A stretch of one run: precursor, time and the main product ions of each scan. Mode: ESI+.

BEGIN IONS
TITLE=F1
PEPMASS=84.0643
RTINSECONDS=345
56.0502 100
67.0547 4
80.9211 3
END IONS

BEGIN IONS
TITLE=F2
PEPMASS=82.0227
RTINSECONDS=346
56.9655 100
68.9254 5
70.9494 7
70.9529 13
END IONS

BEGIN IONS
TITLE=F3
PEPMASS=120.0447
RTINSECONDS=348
56.0501 5
74.0607 5
102.0915 100
103.0544 7
120.0446 20
END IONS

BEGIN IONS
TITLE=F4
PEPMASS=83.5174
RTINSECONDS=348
55.0550 59
56.0501 100
63.0475 63
71.8766 99
END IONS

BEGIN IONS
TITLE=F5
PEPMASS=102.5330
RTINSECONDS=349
56.9655 100
70.0131 8
79.0184 43
88.0235 19
END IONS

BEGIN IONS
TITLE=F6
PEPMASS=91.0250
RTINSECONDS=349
56.9655 100
65.0392 23
73.0847 28
END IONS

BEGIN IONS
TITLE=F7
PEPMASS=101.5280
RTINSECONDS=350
56.9655 100
59.0610 3
70.0131 17
79.0183 49
88.0235 17
END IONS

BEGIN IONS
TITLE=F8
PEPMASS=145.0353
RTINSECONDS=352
60.9871 4
62.9297 4
78.9975 6
84.9601 2
97.0079 13
104.0087 4
121.9662 11
122.0193 100
140.0294 2
145.0351 22
END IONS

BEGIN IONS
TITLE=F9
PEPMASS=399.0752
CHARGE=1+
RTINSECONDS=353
56.9655 25
105.0337 72
149.0595 65
179.0013 17
197.0120 88
215.0224 25
220.0278 15
267.0533 12
371.0792 19
399.0743 100
END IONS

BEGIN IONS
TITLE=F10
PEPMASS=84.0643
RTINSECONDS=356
56.0502 100
57.0705 3
END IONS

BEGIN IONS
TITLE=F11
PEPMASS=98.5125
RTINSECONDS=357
56.9655 100
70.0657 4
END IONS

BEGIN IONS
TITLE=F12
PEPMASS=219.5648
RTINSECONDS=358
53.0393 5
56.9655 13
95.0494 10
105.0337 100
106.0370 5
163.0276 7
179.0014 8
197.0120 30
215.0224 7
END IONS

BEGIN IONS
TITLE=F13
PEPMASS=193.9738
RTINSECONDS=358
56.9654 3
58.0658 29
107.0492 17
135.0440 100
170.9575 3
176.0702 3
END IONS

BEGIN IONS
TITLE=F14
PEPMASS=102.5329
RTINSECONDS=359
56.9655 100
70.0130 12
79.0184 47
88.0234 18
END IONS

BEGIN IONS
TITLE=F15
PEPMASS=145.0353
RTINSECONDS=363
60.9872 3
62.9297 5
78.9975 6
84.9602 2
97.0079 13
104.0088 5
121.9663 13
122.0193 100
140.0293 2
145.0351 22
END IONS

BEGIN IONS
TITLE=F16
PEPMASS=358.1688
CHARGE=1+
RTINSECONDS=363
56.9655 7
263.1317 6
281.1422 6
317.1411 35
326.1471 28
335.1523 100
337.6551 18
346.6589 5
353.1627 22
358.1683 28
END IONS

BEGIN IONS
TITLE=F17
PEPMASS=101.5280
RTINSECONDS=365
56.9655 100
59.0610 4
70.0131 16
79.0183 48
88.0235 16
END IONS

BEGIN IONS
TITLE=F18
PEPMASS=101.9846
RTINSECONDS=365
56.9655 100
70.0131 11
79.0183 53
88.0235 21
END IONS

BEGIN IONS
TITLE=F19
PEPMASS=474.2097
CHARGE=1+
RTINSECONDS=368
258.9939 16
277.0038 22
351.1312 8
387.1506 36
405.1611 100
410.1666 17
423.1711 12
428.1771 37
433.1835 3
451.1936 4
END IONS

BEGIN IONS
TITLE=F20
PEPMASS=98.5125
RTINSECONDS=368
56.9655 100
70.0657 4
END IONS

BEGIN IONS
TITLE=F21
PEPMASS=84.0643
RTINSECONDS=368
56.0502 100
67.0549 4
81.0742 3
END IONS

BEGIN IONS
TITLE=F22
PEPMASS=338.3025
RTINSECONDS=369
294.1246 1
314.9102 1
338.3021 100
END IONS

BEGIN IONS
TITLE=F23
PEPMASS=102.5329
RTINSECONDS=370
56.9655 100
70.0130 13
79.0184 39
88.0236 21
END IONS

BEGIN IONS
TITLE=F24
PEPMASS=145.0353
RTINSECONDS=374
60.9871 3
62.9297 8
78.9975 7
97.0080 13
103.9559 3
104.0089 4
121.9662 18
122.0193 100
140.0299 3
145.0352 26
END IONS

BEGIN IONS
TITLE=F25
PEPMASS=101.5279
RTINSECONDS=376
56.9655 100
59.0610 5
70.0131 15
79.0183 48
88.0235 17
END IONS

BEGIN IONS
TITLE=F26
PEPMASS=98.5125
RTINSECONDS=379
56.9655 100
57.0454 4
70.0657 4
END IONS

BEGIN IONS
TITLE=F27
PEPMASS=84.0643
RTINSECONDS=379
56.0502 100
67.0548 4
72.0730 4
76.0812 3
79.0336 3
80.9785 3
END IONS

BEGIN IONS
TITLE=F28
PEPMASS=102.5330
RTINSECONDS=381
56.9655 100
70.0133 11
79.0184 49
88.0236 19
END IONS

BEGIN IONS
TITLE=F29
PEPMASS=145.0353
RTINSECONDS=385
60.9871 3
62.9297 9
78.9974 6
84.9602 3
97.0079 13
104.0088 4
121.9662 21
122.0193 100
140.0296 3
145.0351 23
END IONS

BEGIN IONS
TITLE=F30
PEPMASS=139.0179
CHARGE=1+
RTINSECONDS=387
56.9655 100
97.9915 5
124.0196 3
END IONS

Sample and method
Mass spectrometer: Q Exactive Plus
Method: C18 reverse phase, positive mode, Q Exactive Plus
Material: backyard soil
State: CA
Extract: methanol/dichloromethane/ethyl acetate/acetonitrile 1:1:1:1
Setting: city: Ladera Ranch
Study: Universtiy of Oklahoma USA soils 2019
Keywords: soil, citizen science
